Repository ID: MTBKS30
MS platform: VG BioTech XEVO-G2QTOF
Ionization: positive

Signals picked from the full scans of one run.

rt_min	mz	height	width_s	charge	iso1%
9.33	90.506	5.1e2	3	-	-
9.33	169.084	3.3e2	4	-	-
9.33	281.245	2.8e2	3	-	-
9.33	959.356	2.3e2	2	1	41
9.33	131.533	1.5e2	3	-	-
9.33	113.101	1.4e2	2	-	-
9.33	255.230	1.4e2	3	-	-
9.34	959.342	1.7e2	4	-	-
9.34	283.165	1.4e2	2	-	-
9.34	326.376	3.2e2	4	-	-
9.34	110.019	1.4e2	4	-	-
9.34	169.979	1.4e2	3	-	-
9.36	158.002	2.2e2	9	-	-
9.37	130.048	1.9e2	2	-	-
9.37	147.927	1.6e2	3	-	-
9.37	960.349	1.4e2	2	-	-
9.37	141.983	1.3e2	3	-	-
9.37	277.212	2.5e2	4	-	-
9.37	553.275	2.2e2	3	-	-
9.37	286.123	1.5e2	2	-	-
9.37	149.930	1.5e2	2	-	-
9.37	532.354	1.4e2	2	-	-
9.38	451.161	1.4e2	2	-	-
9.38	169.087	2.5e2	2	-	-
9.38	261.221	2.3e2	1	-	-
9.39	326.369	1.8e2	2	-	-
9.39	255.227	1.5e2	2	-	-
9.39	284.907	1.8e2	3	-	-
9.39	622.251	1.5e2	2	-	-
9.39	143.127	1.3e2	3	-	-
9.39	623.254	4.3e2	4	1	58
9.39	139.985	3.7e2	3	-	-
9.39	553.280	3.3e2	5	-	-
9.39	94.045	1.4e2	4	-	-
9.40	90.505	5.0e2	6	-	-
9.40	169.084	2.4e2	3	-	-
9.40	140.993	2.2e2	4	-	-
9.40	622.233	1.5e2	2	-	-
9.40	160.096	2.4e2	2	-	-
9.40	532.340	1.4e2	4	-	-
